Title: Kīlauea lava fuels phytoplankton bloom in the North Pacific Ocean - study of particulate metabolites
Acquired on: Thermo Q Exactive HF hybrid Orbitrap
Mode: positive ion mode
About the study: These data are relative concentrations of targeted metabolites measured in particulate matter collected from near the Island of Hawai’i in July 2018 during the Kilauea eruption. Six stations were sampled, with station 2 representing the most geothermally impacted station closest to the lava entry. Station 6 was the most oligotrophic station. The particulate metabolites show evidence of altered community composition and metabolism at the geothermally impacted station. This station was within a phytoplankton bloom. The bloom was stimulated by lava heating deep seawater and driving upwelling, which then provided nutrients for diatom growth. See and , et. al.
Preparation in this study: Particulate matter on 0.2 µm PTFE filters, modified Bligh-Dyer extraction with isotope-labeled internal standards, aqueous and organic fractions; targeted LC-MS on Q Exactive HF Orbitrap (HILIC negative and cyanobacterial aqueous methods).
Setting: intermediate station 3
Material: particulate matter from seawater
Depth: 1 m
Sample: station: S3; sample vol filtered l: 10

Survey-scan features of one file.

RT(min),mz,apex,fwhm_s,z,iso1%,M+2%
0.91,204.1595,2.5e5,2,-,-,-
0.91,267.0802,2.3e5,1,-,-,-
0.91,250.6002,2.3e5,2,-,-,-
0.91,330.9362,2.3e5,3,-,-,-
0.91,246.0109,2.2e5,3,-,-,-
0.91,200.0405,1.9e5,2,-,-,-
0.91,220.0431,1.9e5,2,-,-,-
0.91,282.9276,1.8e5,2,-,-,-
0.91,223.0564,1.8e5,2,-,-,-
0.91,289.0622,1.8e5,1,-,-,-
0.91,182.0299,1.7e5,2,-,-,-
0.91,254.0424,1.7e5,2,-,-,-
0.91,222.1126,1.7e5,2,-,-,-
0.91,259.9912,1.6e5,2,-,-,-
0.91,304.9222,1.6e5,2,-,-,-
0.91,180.0698,1.6e5,2,-,-,-
0.91,286.9723,1.5e5,2,-,-,-
0.91,230.1388,1.4e5,2,-,-,-
0.91,185.0488,1.3e5,2,-,-,-
0.91,222.0316,1.3e5,2,-,-,-
0.91,228.9935,1.2e5,2,-,-,-
0.91,354.9472,1.1e5,2,-,-,-
0.91,362.2287,1.1e5,3,-,-,-
0.91,284.9249,1.0e5,3,-,-,-
0.91,125.5526,1.0e5,2,-,-,-
0.91,222.6558,1.0e5,2,-,-,-
0.91,143.0694,1.0e5,3,-,-,-
0.91,234.0584,9.7e4,1,-,-,-
0.91,116.0529,9.3e4,2,-,-,-
0.91,193.0838,8.9e4,10,-,-,-
0.91,109.0652,8.2e4,71,-,-,-
0.91,190.0126,7.7e5,2,-,-,-
0.91,233.1496,2.1e5,2,-,-,-
0.91,247.1290,1.8e5,5,-,-,-
0.91,253.1105,1.4e5,1,-,-,-
0.91,228.0353,1.4e5,2,-,-,-
0.91,205.0195,1.2e5,2,-,-,-
0.91,220.9977,1.1e5,2,-,-,-
0.91,140.0683,9.9e4,72,-,-,-
0.91,180.5742,7.9e4,6,-,-,-
0.91,181.0836,7.3e4,9,-,-,-
0.92,270.9582,7.1e5,2,-,-,-
0.92,278.0372,6.5e5,2,-,-,-
0.92,153.0407,6.1e5,2,-,-,-
0.92,325.0882,5.4e5,1,-,-,-
0.92,166.0725,5.1e5,3,-,-,-
0.92,212.9996,4.7e5,2,-,-,-
0.92,168.1231,4.5e5,2,-,-,-
0.92,196.1544,4.3e5,2,-,-,-
0.92,135.0302,3.9e5,2,-,-,-
0.92,294.0146,3.8e5,2,-,-,-
0.92,248.9762,3.5e5,2,-,-,-
0.92,309.0349,3.2e5,2,-,-,-
0.92,260.1606,2.7e5,2,-,-,-
0.92,319.0638,2.7e5,2,-,-,-
0.92,110.0353,2.1e5,2,-,-,-
0.92,191.0177,2.1e5,1,-,-,-
0.92,311.0320,2.1e5,1,-,-,-
0.92,197.1146,2.1e5,2,-,-,-
0.92,272.9553,2.0e5,2,-,-,-
0.92,296.0478,1.9e5,2,-,-,-
0.92,286.0189,1.7e5,1,-,-,-
0.92,175.0357,1.7e5,2,-,-,-
0.92,236.0092,1.7e5,2,-,-,-
0.92,303.1062,1.6e5,1,-,-,-
0.92,255.0210,1.6e5,1,-,-,-
0.92,165.5348,1.6e5,2,-,-,-
0.92,332.9489,1.5e5,1,-,-,-
0.92,260.1129,1.3e5,1,-,-,-
0.92,140.0343,1.3e5,2,-,-,-
0.92,267.9614,1.2e5,2,-,-,-
0.92,269.9585,1.0e5,1,-,-,-
0.92,261.0582,1.0e5,1,-,-,-
0.92,251.0294,9.6e4,1,-,-,-
0.92,157.0472,7.6e4,14,-,-,-
0.92,184.0969,7.6e5,2,-,-,-
0.92,212.1394,7.4e5,2,-,-,-
0.92,195.1129,3.7e5,2,-,-,-
0.92,288.2030,3.3e5,3,-,-,-
0.92,310.9671,2.3e5,2,-,-,-
0.92,220.0316,2.1e5,2,-,-,-
0.92,241.1547,1.6e5,3,-,-,-
0.92,250.1108,1.6e5,2,-,-,-
0.92,172.1696,1.5e5,2,-,-,-
0.92,187.0579,1.3e5,2,-,-,-
0.92,113.0349,1.1e5,2,-,-,-
0.92,250.9732,9.6e4,1,-,-,-
0.92,311.2079,8.8e4,1,-,-,-
0.93,214.1550,1.6e5,2,-,-,-
0.93,307.1266,1.3e5,2,-,-,-
0.93,111.0444,1.0e5,23,-,-,-
0.93,248.9526,9.6e4,9,-,-,-
0.93,255.9874,8.4e4,8,-,-,-
0.93,184.8995,6.9e4,5,-,-,-
0.93,208.1003,3.6e5,2,-,-,-
0.93,262.0497,2.5e5,54,-,-,-
0.93,212.0529,1.2e5,2,-,-,-
0.93,181.0717,9.4e4,16,-,-,-
0.93,199.1693,9.0e4,84,-,-,-
0.93,149.0267,9.0e4,1,-,-,-
0.93,186.1489,8.9e4,2,-,-,-
0.93,185.0422,8.2e4,18,-,-,-
0.93,222.9197,8.1e4,17,-,-,-
0.93,236.8235,7.8e4,8,-,-,-
0.93,308.7628,7.7e4,12,-,-,-
0.93,118.9916,7.3e4,6,-,-,-
0.93,178.8648,5.9e4,4,-,-,-
0.94,233.0997,3.5e5,2,-,-,-
0.94,340.7936,9.2e4,9,-,-,-
0.94,352.8449,8.7e4,10,-,-,-
0.94,164.0706,8.4e4,2,-,-,-
0.94,338.8570,7.2e4,6,-,-,-
0.94,130.0236,7.0e4,22,-,-,-
0.94,208.8910,7.0e4,6,-,-,-
0.94,330.8630,6.6e4,7,-,-,-
0.94,438.1601,3.0e5,2,-,-,-
0.94,198.1490,1.6e5,3,-,-,-
0.94,193.0628,1.1e5,15,-,-,-
0.94,361.1609,1.0e5,1,-,-,-
0.94,233.8718,1.0e5,14,-,-,-
0.94,452.1362,8.9e4,2,-,-,-
0.94,273.8559,7.0e4,2,-,-,-
0.94,200.8592,6.5e4,4,-,-,-
0.94,163.0188,6.4e4,7,-,-,-
0.94,142.0099,6.0e4,20,-,-,-
0.94,290.8667,5.8e4,2,-,-,-
0.94,306.7657,5.7e4,2,-,-,-
0.95,450.1391,2.7e5,2,-,-,-
0.95,414.1623,1.6e5,2,-,-,-
0.95,240.1092,1.5e5,3,-,-,-
0.95,238.0936,1.1e5,2,-,-,-
0.95,436.1445,1.1e5,2,-,-,-
0.95,267.1817,9.2e4,2,-,-,-
0.95,280.9933,8.2e4,16,-,-,-
0.95,248.8069,8.0e4,14,-,-,-
0.95,221.1398,7.9e4,2,-,-,-
0.95,346.8885,7.5e4,6,-,-,-
0.95,195.9936,6.7e4,2,-,-,-
0.95,106.0656,6.5e4,48,-,-,-
0.95,326.8308,6.4e4,5,-,-,-
0.95,101.0282,6.0e4,2,-,-,-
0.95,210.8559,6.0e4,10,-,-,-
0.95,494.0887,9.8e4,2,-,-,-
0.95,204.9950,8.7e4,20,-,-,-
0.95,315.9437,7.8e4,8,-,-,-
0.95,219.9293,6.1e4,6,-,-,-
0.96,120.0239,6.3e5,5,-,-,-
0.96,193.0678,1.3e5,2,-,-,-
0.96,193.1316,9.2e4,3,-,-,-
0.96,233.1246,8.2e4,1,-,-,-
0.96,226.9516,7.9e4,15,-,-,-
0.96,185.9420,6.8e4,8,-,-,-
0.96,186.0277,6.6e4,7,-,-,-
0.96,312.7825,6.4e4,4,-,-,-
0.96,181.1224,6.2e4,98,-,-,-
0.96,257.8887,6.1e4,7,-,-,-
0.96,317.1346,7.5e5,2,1,15,-
0.96,152.0416,1.4e5,22,-,-,-
0.96,344.2182,7.9e4,3,-,-,-
0.96,155.9932,7.6e4,3,-,-,-
0.96,126.0055,6.4e4,3,-,-,-
0.96,253.9378,5.5e4,5,-,-,-
0.97,197.1224,3.8e5,2,-,-,-
0.97,126.9898,1.4e5,179,-,-,-
0.97,299.1603,8.3e4,2,-,-,-
0.97,151.0232,5.1e4,2,-,-,-
0.97,123.0440,5.6e5,2,-,-,-
0.97,166.0725,4.3e5,2,-,-,-
0.97,198.0623,3.7e5,2,-,-,-
0.97,221.6549,2.9e5,2,2,33,-
0.97,119.0494,2.9e5,2,-,-,-
0.97,244.0238,2.6e5,19,-,-,-
0.97,301.1395,2.5e5,2,-,-,-
0.97,147.0441,2.4e5,2,-,-,-
0.97,91.0548,2.4e5,3,-,-,-
0.97,203.1392,2.0e5,6,-,-,-
0.97,226.0452,1.8e5,2,-,-,-
0.97,148.0727,1.7e5,2,-,-,-
0.97,229.1549,1.5e5,3,-,-,-
0.97,153.0410,1.1e5,1,-,-,-
0.97,191.9267,8.2e4,19,-,-,-
0.97,121.0651,8.2e4,4,-,-,-
0.97,205.1260,6.6e4,4,-,-,-
0.97,252.0457,6.3e4,4,-,-,-
0.97,194.0098,5.8e4,14,-,-,-
0.97,170.0965,5.3e4,2,-,-,-
0.98,120.0238,6.3e5,2,-,-,-
0.98,202.9972,6.0e5,33,-,-,-
0.98,317.1710,2.2e5,2,-,-,-
0.98,185.1649,1.6e5,2,-,-,-
0.98,331.1865,1.3e5,2,-,-,-
0.98,332.9552,1.2e5,23,-,-,-
0.98,216.0956,1.1e5,19,-,-,-
0.98,160.9822,9.7e4,2,-,-,-
0.99,122.0603,2.7e5,3,-,-,-
0.99,194.1395,2.6e5,3,-,-,-
0.99,215.1392,1.1e5,4,-,-,-
0.99,220.9346,1.0e5,27,-,-,-
0.99,114.4977,7.5e4,15,-,-,-
0.99,214.0696,7.2e4,3,-,-,-
